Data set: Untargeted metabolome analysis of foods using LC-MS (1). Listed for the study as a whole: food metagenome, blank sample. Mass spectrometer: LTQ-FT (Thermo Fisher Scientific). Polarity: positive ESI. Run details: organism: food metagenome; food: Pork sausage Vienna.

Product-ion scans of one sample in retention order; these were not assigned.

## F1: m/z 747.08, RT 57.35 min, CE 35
strong (>30%): 596.7552 624.4016 657.7651 666.8373 675.2543 680.3659 729.3326
medium (5-30%): 373.0308 502.4598 565.4477 584.2866 598.7773 628.8085 700.9855 701.6910 709.1883 715.3972 727.9798

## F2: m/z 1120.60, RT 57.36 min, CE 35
strong (>30%): 1038.7021 1108.3469
medium (5-30%): 389.7222 666.7168 720.1594

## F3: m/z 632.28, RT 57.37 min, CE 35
strong (>30%): 600.4527 614.4029
medium (5-30%): 428.0787 557.2134 596.5391 599.7543
weak (<5%): 458.1889 490.0078 525.7430 582.4826 607.1096 615.5872

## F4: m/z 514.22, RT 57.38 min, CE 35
strong (>30%): 481.4826 482.2625 496.3186
medium (5-30%): 240.2149 269.2604 394.2225 435.2605 438.4270 464.2549 480.4600 486.0656 492.2642 495.6616 504.9364 505.9213
weak (<5%): 190.1871 321.0569 497.1686

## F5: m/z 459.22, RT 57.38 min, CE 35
strong (>30%): 328.2924 346.0825 449.8636
medium (5-30%): 308.1774 385.3477 404.3792 409.4236 412.1599 413.1189 418.2806 421.1744 427.4242 441.1680 450.9196
weak (<5%): 376.1777 394.9328 421.7774 436.2690

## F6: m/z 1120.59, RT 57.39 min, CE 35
strong (>30%): 1041.0776 1102.8733

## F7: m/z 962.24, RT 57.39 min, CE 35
strong (>30%): 778.9582 810.2805 854.4708 885.9448 900.7524 918.9081 944.9229
medium (5-30%): 368.0721 461.8271 635.5052 642.7264 655.1470 801.9183 815.2866 846.5115 890.2366 943.3213

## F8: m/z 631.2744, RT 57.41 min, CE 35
strong (>30%): 600.3878
medium (5-30%): 566.2258 576.7989 593.7348 599.6555 614.3195
weak (<5%): 494.3640 569.4252 596.0419 598.5867 601.3732 622.8735

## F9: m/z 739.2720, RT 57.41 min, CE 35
strong (>30%): 432.3310
medium (5-30%): 414.2592
weak (<5%): 386.3439 715.6579 721.0279

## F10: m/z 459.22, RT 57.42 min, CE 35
strong (>30%): 328.2899 345.9871 449.8573
medium (5-30%): 308.1176 399.2823 409.8091 411.7816 417.2572 421.0698 421.6758 438.9257 441.4510 450.8612
weak (<5%): 258.0628 336.8832 362.8788 426.7127 432.2879

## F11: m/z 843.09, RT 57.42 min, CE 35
strong (>30%): 391.0440 404.4576 459.5487 480.7486 535.5645 656.5978 666.9910 702.6628 713.4813 756.6276 766.4875 787.1918 806.3341 824.5363 825.9969
medium (5-30%): 309.2292 479.2173 673.2808

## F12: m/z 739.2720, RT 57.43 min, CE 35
strong (>30%): 432.3493 433.3455
medium (5-30%): 415.2745 635.5245 722.2076
weak (<5%): 405.3175 414.0511 709.6542

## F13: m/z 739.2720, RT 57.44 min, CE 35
strong (>30%): 432.2625
medium (5-30%): 414.3236

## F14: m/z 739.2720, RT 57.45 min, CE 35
strong (>30%): 432.2332 433.3225
medium (5-30%): 387.1967 405.4748 415.3550 722.3018
weak (<5%): 414.3047

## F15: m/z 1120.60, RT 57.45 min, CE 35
strong (>30%): 380.8403 746.1061 1066.5862 1100.8336 1103.1427
medium (5-30%): 413.4753 637.4475 1091.5620

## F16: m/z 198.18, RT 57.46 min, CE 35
strong (>30%): 82.9903 93.0041 95.1100 99.9398 106.9815 111.0531 121.0124 152.0214 180.1549
medium (5-30%): 78.9092 81.0611 113.9758 125.0230 128.1269 135.1190 156.9424 163.1485 170.0686

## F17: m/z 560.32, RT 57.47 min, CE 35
strong (>30%): 542.3945
medium (5-30%): 285.0444 301.2271 340.9144 383.2059 397.2842 409.5021 422.7874 428.3313 461.2056 488.8744 510.8243 514.5911 518.3940 524.2972 524.9760 528.2455 543.5541

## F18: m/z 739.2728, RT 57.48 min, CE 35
strong (>30%): 432.3092
medium (5-30%): 414.2152
weak (<5%): 386.2781 404.2247

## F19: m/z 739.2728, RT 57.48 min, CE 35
strong (>30%): 432.2944 433.2892
medium (5-30%): 414.3703 415.3232 722.5226

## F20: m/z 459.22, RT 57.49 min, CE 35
strong (>30%): 328.0490 346.1425 430.2727 449.7876
medium (5-30%): 270.9918 287.3204 305.6918 307.9564 319.1196 325.2057 333.1884 337.1306 418.3954 427.4493 441.3174

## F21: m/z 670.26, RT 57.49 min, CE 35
strong (>30%): 638.2627
medium (5-30%): 462.3029 464.4219 550.5245 610.3129 620.3489 634.3460 652.2823

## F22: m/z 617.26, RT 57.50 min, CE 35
strong (>30%): 599.3619
medium (5-30%): 333.2963 351.4059 385.0786 518.4332 543.8096 548.7582 550.2117 555.6278 559.5181 581.0218 584.2222 593.6398 594.2756 601.3351
weak (<5%): 327.2107 336.3081 532.0981

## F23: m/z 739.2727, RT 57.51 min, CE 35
strong (>30%): 432.2619
medium (5-30%): 414.2853
weak (<5%): 386.3680 404.4034 721.3273

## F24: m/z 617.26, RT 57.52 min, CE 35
strong (>30%): 571.4206 599.4236
medium (5-30%): 523.6134 598.4410
weak (<5%): 235.2196 277.2109 459.4201 473.3577

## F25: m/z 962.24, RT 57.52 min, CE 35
strong (>30%): 534.2921 705.3352 836.0397 854.0421 898.6598 944.5901
medium (5-30%): 642.5914 766.4196 796.7907 824.9790 886.3036 918.5249

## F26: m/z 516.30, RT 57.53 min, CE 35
strong (>30%): 462.4410 480.2901 498.1700
medium (5-30%): 403.1750
weak (<5%): 385.2100 452.6710 484.1129

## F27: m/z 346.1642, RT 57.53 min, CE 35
strong (>30%): 330.2675
medium (5-30%): 197.0478
weak (<5%): 299.1849 331.2131

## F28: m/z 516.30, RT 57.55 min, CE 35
strong (>30%): 480.1522 498.1998
medium (5-30%): 462.4074

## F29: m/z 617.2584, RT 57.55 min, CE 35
strong (>30%): 599.2173
medium (5-30%): 361.1306 396.8041 473.3929 526.9201
weak (<5%): 310.3173 464.2060 530.0322 585.1553 602.4066

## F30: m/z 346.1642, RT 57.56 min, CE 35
strong (>30%): 330.2771
weak (<5%): 197.0910

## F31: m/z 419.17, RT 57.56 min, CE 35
strong (>30%): 265.1389 401.1295
medium (5-30%): 219.0722 247.1133 352.3026 355.4114 369.3015 373.3492 375.2362 388.2709 389.2928 391.1590 410.0920
weak (<5%): 292.9519 327.8017 370.2872 378.2045 405.2607

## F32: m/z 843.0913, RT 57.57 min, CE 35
strong (>30%): 307.2700 534.6272 535.5445 668.4347 679.2161 713.4755 729.2086 767.4847 792.8193 810.2267
medium (5-30%): 236.2304 397.3871 462.4323 463.0889 695.5156 714.3691 759.2016 824.8707

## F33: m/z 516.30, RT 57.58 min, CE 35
strong (>30%): 480.3765 498.2880
medium (5-30%): 462.4148 479.7553

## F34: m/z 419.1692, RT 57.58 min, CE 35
strong (>30%): 265.1100 401.2334
medium (5-30%): 219.2253 232.9600 236.9836 275.0507 301.2589 351.1944 355.0500 369.1647 375.3642 376.4150 387.3013 391.2840
weak (<5%): 293.1466 366.3230 370.1284 377.4370

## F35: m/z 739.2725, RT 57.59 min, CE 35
strong (>30%): 432.2254 433.2148 434.3009
medium (5-30%): 386.2705 414.3084 415.5083 416.1428 468.4474 498.4159 703.9866 723.4003 726.2728
weak (<5%): 358.0788 359.4316 397.2473 497.2271 643.3796 711.6098

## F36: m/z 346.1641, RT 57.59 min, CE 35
strong (>30%): 330.2027

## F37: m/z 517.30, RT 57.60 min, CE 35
strong (>30%): 481.2172 499.1769
medium (5-30%): 463.3709 480.4108
weak (<5%): 265.1153 287.1403 386.9310 441.0197

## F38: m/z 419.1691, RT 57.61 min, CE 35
strong (>30%): 265.0962 401.1013
medium (5-30%): 233.2038 247.0294 274.8085 295.1773 351.4070 355.0128 356.2921 369.1128 383.3199 387.3213 403.3430 410.3569
weak (<5%): 181.0408 375.1204 388.2271 402.1644

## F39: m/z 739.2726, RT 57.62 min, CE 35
strong (>30%): 432.1973 433.2372 434.2681
medium (5-30%): 349.2004 386.2835 414.2858 416.1998 507.5862 577.1773 611.7859 697.6014 703.2354 705.0995 723.5668 724.3013 730.2279
weak (<5%): 344.3756 560.2178

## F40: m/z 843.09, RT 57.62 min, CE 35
strong (>30%): 737.2287 758.9344 785.2911 808.1026
medium (5-30%): 554.2686 713.0583 769.3655 783.0311

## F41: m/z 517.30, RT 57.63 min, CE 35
strong (>30%): 481.2442 499.1441
medium (5-30%): 463.4600

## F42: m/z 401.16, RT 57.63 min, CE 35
strong (>30%): 383.1579
medium (5-30%): 247.1962 351.2299 369.1689
weak (<5%): 217.0710 323.1572 330.2373 371.1595

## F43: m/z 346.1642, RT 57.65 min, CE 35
strong (>30%): 196.0809 328.1898
medium (5-30%): 329.2545
weak (<5%): 183.0704

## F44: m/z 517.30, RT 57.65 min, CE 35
strong (>30%): 481.2003 499.1333
medium (5-30%): 463.3339
weak (<5%): 371.0352

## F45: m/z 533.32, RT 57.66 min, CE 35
strong (>30%): 498.3044 516.0763
medium (5-30%): 447.4221 448.4077
weak (<5%): 480.1054

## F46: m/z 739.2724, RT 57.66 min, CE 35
strong (>30%): 432.2626 433.2598 434.3428
medium (5-30%): 404.4301 414.3278 415.3568 612.2293 620.5263 679.1917 696.2150 721.3132 723.3487
weak (<5%): 371.8788 388.2972 475.4417 697.5143 708.4426 730.3774

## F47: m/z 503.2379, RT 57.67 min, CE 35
strong (>30%): 193.0666 357.0170
medium (5-30%): 486.3102
weak (<5%): 165.1232

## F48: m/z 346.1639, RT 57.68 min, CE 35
strong (>30%): 196.1717 328.1808

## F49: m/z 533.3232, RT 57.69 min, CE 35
strong (>30%): 516.2451
medium (5-30%): 447.3628 448.3879 497.5179 498.1664
weak (<5%): 479.9464

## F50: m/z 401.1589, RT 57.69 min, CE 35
strong (>30%): 383.2193
medium (5-30%): 247.0148 331.3155 351.2207 369.2032 371.1737
weak (<5%): 167.1292 217.0292 330.2321 373.2385

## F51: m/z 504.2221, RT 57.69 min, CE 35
strong (>30%): 193.1298 357.0411
medium (5-30%): 358.0439 485.9592
weak (<5%): 149.9027 176.0204 194.1229

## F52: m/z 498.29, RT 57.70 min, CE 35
strong (>30%): 462.3723 480.2985
medium (5-30%): 439.0556
weak (<5%): 337.2381 435.4939 466.3039 467.5525

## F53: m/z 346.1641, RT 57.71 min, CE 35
strong (>30%): 196.1670 328.2789
medium (5-30%): 310.3186
weak (<5%): 329.1528

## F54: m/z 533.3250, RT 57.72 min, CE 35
strong (>30%): 516.1713
medium (5-30%): 447.2917 498.1714
weak (<5%): 480.3127 514.9474

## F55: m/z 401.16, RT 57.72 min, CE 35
strong (>30%): 383.1858
medium (5-30%): 247.1348 351.2211 369.2604 371.1815
weak (<5%): 166.9322 330.2640 331.1753

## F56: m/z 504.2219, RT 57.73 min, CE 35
strong (>30%): 193.0164 356.9317
medium (5-30%): 486.2898
weak (<5%): 291.1214 357.8416 458.2178

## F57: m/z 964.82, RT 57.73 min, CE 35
strong (>30%): 913.9443
medium (5-30%): 359.4075 361.1622 412.2171 517.0641 555.1755 556.3190 616.1683 689.9039 788.5554 792.3646 812.3303 819.4026 856.3267 884.9744 922.9362 928.1534 956.3979

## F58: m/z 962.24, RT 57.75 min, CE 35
strong (>30%): 876.0634 918.4257 930.8676 939.4209 943.8942
medium (5-30%): 555.4272 641.0740 649.3564 674.2902 711.4157 766.5491 810.3149 839.9918 846.3074 854.3970 902.6003 926.0958 932.2857

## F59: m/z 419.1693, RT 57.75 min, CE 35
strong (>30%): 402.3031
medium (5-30%): 233.1010 252.0535 265.0522 266.0722 293.1307 353.3399 357.4249 360.3594 370.3396 371.2249 379.3561 387.2739 389.3529 398.8892 405.3224 406.3872 411.4909

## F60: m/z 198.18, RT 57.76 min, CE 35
strong (>30%): 68.9010 82.9181 92.9301 94.9573 96.9293 106.9189 110.9865 120.9024 128.0880 155.9602 180.0861
medium (5-30%): 72.0689 85.9999 99.9130 109.1060 156.8750 163.1096 181.0650

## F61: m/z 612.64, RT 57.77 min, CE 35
strong (>30%): 303.0988 325.1649 326.2951 344.3194 346.1006 367.4130 436.5199 475.1317 479.2956 520.8158 546.3196 567.5163 576.0618 577.3985 584.4385 593.9747 602.8074 603.9830

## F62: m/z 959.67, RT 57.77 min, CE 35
strong (>30%): 613.2471 687.3787 819.9585 878.7640 882.9498
medium (5-30%): 588.0482 634.2609 638.8295 731.4640 912.8490 919.3881 923.8602

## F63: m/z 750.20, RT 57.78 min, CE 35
strong (>30%): 583.4891 681.6504 713.0517 732.2441
medium (5-30%): 454.0876 469.1472 474.3738 493.2142 513.4837 522.2556 569.5063 570.3469 611.9310 667.8995 688.7490 690.1920 706.3788 712.2955

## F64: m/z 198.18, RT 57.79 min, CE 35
strong (>30%): 68.9254 80.9770 82.9990 95.0054 96.9735 106.9104 109.0308 113.9748 120.9422 127.9968 139.1114 156.1857 156.9172 170.0803 180.0985
medium (5-30%): 99.9970 124.9666 151.8970

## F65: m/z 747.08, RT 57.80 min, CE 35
strong (>30%): 321.3151 445.2998 533.0980 573.4001 685.1390 701.3525 714.4915 719.3691 723.2697 738.1967
medium (5-30%): 381.1664 460.9926 585.5174 688.1306 692.9646 706.0158 709.2157 715.3553

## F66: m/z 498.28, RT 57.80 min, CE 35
strong (>30%): 462.2710 480.2127
medium (5-30%): 454.5206 466.0921 481.3623
weak (<5%): 324.7992 439.1866 441.3980

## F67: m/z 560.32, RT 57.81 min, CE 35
strong (>30%): 371.2578 402.2876 493.5378 511.5346 528.2964
medium (5-30%): 189.9079 237.0023 281.3030 458.3207 518.9429 524.0250 542.2456 543.1334 544.3644

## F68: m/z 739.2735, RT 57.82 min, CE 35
strong (>30%): 224.0725 404.3364 433.2043 641.5386 708.4001 722.1312
medium (5-30%): 431.8278

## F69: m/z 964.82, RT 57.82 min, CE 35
strong (>30%): 435.1553 737.3228 741.4515 834.8489 856.4952 866.2888 900.3236 928.5512 932.5602 941.6165
medium (5-30%): 415.6509 946.1413

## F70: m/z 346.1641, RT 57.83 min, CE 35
strong (>30%): 196.0768 197.1752 329.2318
medium (5-30%): 311.0266
weak (<5%): 183.0835 300.9780 316.2222 330.2500

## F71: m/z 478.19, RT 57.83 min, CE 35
strong (>30%): 193.0833 357.1271
medium (5-30%): 284.2126 460.3234
weak (<5%): 450.4438

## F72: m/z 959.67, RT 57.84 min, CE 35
strong (>30%): 520.3194 560.3010 591.2984 608.0656 617.5540 728.1830 765.4138 882.3598 922.5886 923.5165 941.3292
medium (5-30%): 313.9769 769.2404

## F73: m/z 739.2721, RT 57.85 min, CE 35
strong (>30%): 432.3656
medium (5-30%): 414.4545 431.7601
weak (<5%): 358.0401 386.2017 658.7324 673.4252

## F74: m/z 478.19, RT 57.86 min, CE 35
strong (>30%): 356.9351
medium (5-30%): 193.1136 284.2840
weak (<5%): 460.3111
